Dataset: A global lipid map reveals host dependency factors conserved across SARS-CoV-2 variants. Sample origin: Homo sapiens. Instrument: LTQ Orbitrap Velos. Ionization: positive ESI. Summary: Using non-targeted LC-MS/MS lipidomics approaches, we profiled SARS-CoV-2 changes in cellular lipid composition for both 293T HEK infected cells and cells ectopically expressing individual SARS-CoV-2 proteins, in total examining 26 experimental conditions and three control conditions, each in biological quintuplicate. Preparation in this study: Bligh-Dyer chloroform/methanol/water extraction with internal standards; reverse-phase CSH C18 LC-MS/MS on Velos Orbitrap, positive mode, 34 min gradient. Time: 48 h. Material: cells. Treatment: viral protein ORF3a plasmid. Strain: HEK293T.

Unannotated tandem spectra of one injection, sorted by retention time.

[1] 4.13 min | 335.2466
238.1892; 10 | 274.1812; 100 | 299.2613; 26

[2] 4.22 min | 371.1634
101.0485; 4 | 129.0467; 86 | 147.1024; 79 | 165.0455; 4 | 177.1855; 4 | 178.1635; 4 | 195.1267; 13 | 227.1267; 5 | 241.2334; 29 | 259.2364; 100 | 260.2303; 9 | 274.2271; 9 | 283.0975; 3 | 288.9604; 6 | 298.3069; 3 | 309.3311; 22 | 310.3324; 90 | 311.1698; 25 | 327.2083; 4 | 329.0945; 3 | 339.1501; 11 | 343.3636; 6 | 353.3752; 61 | 354.1962; 8 | 355.1195; 17 | 362.2772; 4

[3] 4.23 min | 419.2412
123.0543; 18 | 126.1075; 13 | 127.1553; 81 | 148.9911; 36 | 167.1041; 17 | 181.2151; 14 | 189.9799; 5 | 211.1994; 6 | 218.1872; 10 | 227.1064; 30 | 247.1844; 5 | 266.2398; 51 | 269.3370; 27 | 274.2426; 21 | 275.2239; 100 | 293.1988; 14 | 301.1036; 21 | 307.3073; 40 | 337.1877; 20 | 339.3631; 8 | 345.2646; 13 | 357.1179; 18 | 359.1376; 18 | 359.7997; 27 | 361.2554; 57 | 363.2123; 8 | 373.3141; 19 | 375.1288; 28 | 378.2050; 56 | 382.3602; 14 | 383.0244; 7 | 398.8570; 13 | 400.8130; 18 | 401.4546; 78 | 402.2752; 49 | 402.9088; 48

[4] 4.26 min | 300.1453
102.0465; 1 | 102.9751; 1 | 147.0713; 1 | 147.1025; 1 | 238.2175; 1 | 239.2197; 2 | 247.1443; 1 | 257.8835; 1 | 284.0836; 1 | 300.1454; 100

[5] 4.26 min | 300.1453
83.0067; 6 | 97.0883; 6 | 176.0776; 5 | 183.2300; 4 | 207.0039; 7 | 238.2897; 100 | 239.2991; 36 | 241.0643; 7 | 265.2507; 6 | 268.2833; 3 | 282.3043; 52 | 283.2466; 55

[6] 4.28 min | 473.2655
154.9216; 4 | 206.0914; 9 | 223.1595; 31 | 239.2499; 22 | 267.1842; 4 | 269.2745; 8 | 293.2087; 18 | 306.0024; 4 | 306.6978; 29 | 325.1180; 14 | 330.2363; 40 | 339.2921; 25 | 345.0247; 17 | 357.0095; 50 | 371.1956; 6 | 383.2808; 9 | 385.3362; 31 | 388.0831; 44 | 391.2947; 42 | 393.3816; 8 | 401.2776; 21 | 404.9882; 45 | 413.1001; 25 | 414.0902; 25 | 415.3313; 100 | 425.1618; 23 | 429.2864; 26 | 431.2609; 12 | 432.3630; 60 | 443.1329; 38 | 455.1214; 56 | 455.7414; 56 | 456.4283; 81

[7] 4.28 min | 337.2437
238.2171; 39 | 276.1907; 100 | 299.2692; 12 | 337.2435; 41

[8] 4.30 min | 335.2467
238.2168; 68 | 274.1936; 100 | 299.2697; 9 | 335.2465; 20

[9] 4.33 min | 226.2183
101.0645; 5 | 113.0915; 23 | 115.0148; 8 | 136.0942; 40 | 138.1569; 13 | 140.1497; 35 | 150.1787; 62 | 154.9761; 15 | 166.1560; 55 | 181.9342; 17 | 192.1781; 31 | 193.1810; 39 | 194.1003; 11 | 208.2294; 100 | 209.0477; 17

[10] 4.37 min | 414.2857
124.0672; 7 | 183.2148; 5 | 205.1748; 6 | 223.1923; 4 | 251.3177; 5 | 329.1730; 10 | 332.1871; 3 | 355.9174; 9 | 357.2046; 28 | 378.3256; 12 | 395.7322; 8 | 397.4120; 100

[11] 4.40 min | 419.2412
127.1294; 99 | 149.0308; 47 | 175.1642; 12 | 185.2089; 17 | 195.1200; 13 | 197.1526; 11 | 229.2041; 4 | 275.2708; 52 | 289.1740; 12 | 293.2716; 29 | 299.2298; 24 | 300.8850; 3 | 303.1713; 6 | 309.3257; 11 | 316.2754; 7 | 329.2754; 10 | 337.0977; 44 | 339.3804; 15 | 355.9445; 6 | 358.2664; 14 | 359.1809; 51 | 378.2789; 33 | 383.2353; 30 | 384.0324; 14 | 386.9367; 9 | 389.2955; 22 | 400.3670; 8 | 401.3885; 100 | 402.3526; 76 | 410.9393; 25

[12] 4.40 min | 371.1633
111.0307; 5 | 129.0569; 32 | 147.0388; 23 | 203.0734; 4 | 241.2059; 21 | 259.1516; 59 | 268.2158; 6 | 281.8883; 7 | 289.1344; 4 | 310.2035; 100 | 311.1633; 6 | 313.2647; 5 | 329.1078; 4 | 330.2619; 4 | 333.2798; 9 | 339.2896; 7 | 352.3884; 9 | 353.2207; 15 | 354.1963; 9 | 355.1617; 6

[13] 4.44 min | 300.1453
89.9238; 7 | 141.0616; 3 | 216.2358; 4 | 230.2663; 3 | 238.2528; 100 | 239.2683; 80 | 242.1606; 5 | 254.2135; 8 | 263.2432; 7 | 264.2678; 6 | 271.3409; 6 | 282.3476; 71 | 283.3282; 36 | 284.1914; 4

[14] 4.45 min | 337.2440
238.2165; 22 | 276.1904; 100 | 299.2696; 9 | 337.2430; 38

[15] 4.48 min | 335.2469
238.2171; 32 | 274.1939; 100 | 299.2699; 6 | 335.2469; 16

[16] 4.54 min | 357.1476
106.8730; 1 | 122.8915; 1 | 150.8742; 1 | 170.8434; 1 | 199.1151; 1 | 229.0581; 1 | 332.1989; 1 | 357.1475; 100

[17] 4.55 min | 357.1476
83.0250; 4 | 115.1142; 11 | 121.0316; 10 | 148.9825; 10 | 209.2029; 8 | 225.0536; 5 | 247.2700; 18 | 251.3159; 13 | 257.1570; 6 | 260.3241; 5 | 265.3037; 100 | 267.2916; 4 | 282.1766; 21 | 288.1629; 5 | 296.2179; 7 | 297.3053; 17 | 298.1841; 23 | 298.9057; 34 | 315.2019; 7 | 321.3169; 29 | 338.3915; 27 | 339.3438; 94

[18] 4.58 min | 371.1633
111.1430; 4 | 129.0432; 57 | 133.0641; 9 | 147.0411; 33 | 166.1350; 4 | 177.1579; 3 | 241.2583; 18 | 259.1742; 76 | 265.2279; 6 | 268.3207; 12 | 278.3405; 5 | 282.2835; 7 | 309.2075; 3 | 310.2620; 100 | 311.2680; 23 | 333.3974; 8 | 334.1813; 6 | 335.2863; 10 | 352.2974; 12 | 354.3568; 6 | 355.1730; 21

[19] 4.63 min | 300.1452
127.1312; 3 | 179.2011; 4 | 188.0992; 4 | 197.0294; 4 | 215.0193; 11 | 222.2666; 6 | 225.2697; 3 | 238.2561; 100 | 241.1180; 9 | 243.0922; 3 | 250.8073; 4 | 264.2655; 13 | 268.2881; 8 | 281.2966; 19 | 282.2380; 58 | 283.2589; 33

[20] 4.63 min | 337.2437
238.2171; 24 | 276.1905; 100 | 299.2700; 5 | 337.2436; 16

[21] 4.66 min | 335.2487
238.2171; 20 | 274.1937; 100 | 299.2696; 5 | 335.2470; 17

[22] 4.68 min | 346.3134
102.1366; 7 | 119.0849; 41 | 120.1315; 28 | 170.1666; 3 | 227.1163; 9 | 254.3152; 87 | 300.6822; 3 | 328.3235; 100 | 329.1310; 4

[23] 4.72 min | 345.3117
102.0912; 12 | 119.0473; 59 | 226.2517; 9 | 242.2605; 6 | 284.2782; 29 | 327.3217; 100

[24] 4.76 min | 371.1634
101.0688; 4 | 115.1153; 5 | 129.0662; 46 | 147.0300; 52 | 171.2059; 9 | 187.1416; 5 | 223.0843; 7 | 228.2196; 6 | 239.2281; 6 | 239.8524; 5 | 241.2346; 29 | 241.9350; 3 | 252.2762; 4 | 259.1656; 100 | 271.1358; 6 | 289.1122; 7 | 295.2468; 3 | 297.1160; 6 | 309.2140; 10 | 310.2138; 43 | 311.3143; 9 | 313.3740; 5 | 333.2496; 26 | 335.2686; 8 | 339.3012; 4 | 343.3849; 5 | 352.3915; 15 | 353.3734; 48 | 354.3279; 8 | 355.2209; 17

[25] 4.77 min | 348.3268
91.0974; 5 | 119.1584; 7 | 133.0418; 5 | 238.2024; 8 | 240.2767; 100 | 252.3133; 3 | 257.3061; 12 | 263.0668; 23 | 287.8738; 3 | 290.2806; 8 | 304.1905; 4 | 305.1678; 5 | 330.4081; 32 | 331.3093; 16 | 340.2784; 15

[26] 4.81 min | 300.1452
90.0555; 1 | 119.0329; 1 | 152.1392; 1 | 176.0554; 1 | 238.2179; 2 | 239.2208; 2 | 285.2899; 1 | 300.1451; 100

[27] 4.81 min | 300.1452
90.0350; 14 | 197.0515; 5 | 227.1549; 4 | 238.2669; 100 | 239.2650; 36 | 282.2737; 56 | 283.2867; 31

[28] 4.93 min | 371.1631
102.1229; 3 | 111.1196; 15 | 123.0400; 4 | 129.0997; 35 | 132.0737; 10 | 147.0536; 21 | 209.2563; 4 | 217.1545; 3 | 233.1437; 5 | 241.2331; 16 | 245.1889; 4 | 255.2940; 9 | 259.2327; 87 | 268.2647; 27 | 283.1825; 10 | 288.0311; 5 | 297.2927; 4 | 309.2678; 6 | 310.2456; 100 | 311.3433; 25 | 312.3156; 31 | 313.2774; 7 | 328.1619; 4 | 333.7852; 3 | 335.1884; 4 | 352.3366; 17 | 353.4055; 48 | 354.3045; 15 | 355.1661; 17 | 362.3783; 6

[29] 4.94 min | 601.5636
163.0684; 4 | 227.2159; 4 | 240.2502; 4 | 301.2858; 100 | 319.3238; 3 | 323.0021; 5 | 358.9907; 4 | 367.4069; 5 | 371.1020; 5 | 384.2283; 6 | 471.3260; 5 | 498.2217; 10 | 511.4854; 5 | 516.3828; 3 | 517.1395; 8 | 519.2971; 6 | 520.2657; 4 | 533.3303; 6 | 541.1013; 4 | 543.2192; 11 | 557.2253; 8 | 558.3069; 4 | 566.2121; 12 | 580.6461; 3 | 583.9873; 37

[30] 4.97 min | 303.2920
220.9709; 3 | 240.2322; 15 | 241.2358; 31 | 242.2389; 100 | 303.2908; 43

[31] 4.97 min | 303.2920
240.2406; 21 | 241.2566; 83 | 242.2464; 100

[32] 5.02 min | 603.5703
240.9155; 18 | 265.1851; 75 | 277.1753; 24 | 319.3378; 20 | 329.2522; 25 | 339.3158; 81 | 352.4029; 16 | 421.2706; 17 | 465.4601; 51 | 487.2480; 21 | 501.8136; 30 | 502.8846; 37 | 510.6119; 40 | 515.1234; 25 | 518.2357; 20 | 519.5574; 18 | 521.1404; 97 | 522.4407; 19 | 524.8376; 100 | 525.5911; 31 | 528.0274; 21 | 529.6265; 20 | 543.1900; 30 | 544.3303; 24 | 545.2527; 83 | 546.8351; 25 | 557.5175; 19 | 560.5471; 18 | 565.3810; 16 | 568.5726; 18 | 577.1567; 19 | 585.0446; 31 | 585.7773; 78 | 586.5828; 66 | 592.2535; 21 | 594.8577; 31

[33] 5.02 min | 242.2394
241.1990; 1 | 241.2360; 100 | 241.2837; 1 | 242.0869; 2 | 242.1210; 12 | 242.1753; 1 | 242.2388; 35

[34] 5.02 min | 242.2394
112.1129; 10 | 142.1077; 15 | 182.0566; 48 | 197.1680; 31 | 201.2543; 12 | 206.2412; 32 | 207.2238; 26 | 224.1974; 63 | 225.1342; 100

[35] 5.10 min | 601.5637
227.1795; 12 | 240.2953; 8 | 301.2091; 100 | 319.2250; 9 | 325.8562; 5 | 363.7392; 9 | 371.1719; 4 | 394.3652; 4 | 456.4682; 3 | 517.2237; 5 | 517.9871; 12 | 519.2888; 5 | 532.8208; 7 | 541.1660; 3 | 543.2777; 10 | 584.2342; 15

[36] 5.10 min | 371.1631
85.0847; 9 | 94.9309; 4 | 107.0965; 3 | 111.0564; 7 | 115.1074; 3 | 129.0177; 70 | 133.0205; 3 | 147.0363; 30 | 157.0703; 5 | 180.9235; 3 | 196.1951; 3 | 227.1169; 19 | 228.2220; 15 | 241.1591; 34 | 251.2333; 4 | 259.0993; 100 | 268.2852; 11 | 282.2217; 9 | 309.2499; 12 | 310.2562; 20 | 311.3540; 54 | 327.3034; 6 | 333.2337; 17 | 335.3472; 16 | 353.0497; 30 | 354.3362; 14 | 355.0841; 18

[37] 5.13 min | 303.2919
240.2327; 16 | 241.2362; 30 | 242.2393; 100 | 303.2907; 19

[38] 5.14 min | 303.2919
240.2954; 20 | 241.3017; 41 | 242.2788; 100

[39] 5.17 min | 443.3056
117.1239; 84 | 133.1060; 5 | 163.1732; 4 | 170.0815; 5 | 224.9715; 4 | 249.9336; 7 | 284.0925; 3 | 286.0565; 4 | 295.0604; 4 | 300.3052; 4 | 305.0990; 5 | 311.2358; 10 | 316.1761; 19 | 317.2698; 6 | 319.2754; 3 | 325.1733; 19 | 327.2720; 6 | 331.1299; 4 | 339.0872; 5 | 350.2110; 4 | 358.1865; 14 | 359.3343; 5 | 362.2317; 4 | 363.3934; 5 | 380.2468; 3 | 385.2254; 100 | 397.3273; 9 | 401.2728; 8 | 402.0474; 11 | 407.2683; 7 | 408.3483; 9 | 425.3291; 15 | 426.3274; 10 | 434.8567; 4

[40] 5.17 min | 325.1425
142.9388; 86 | 264.2327; 11 | 325.1423; 100
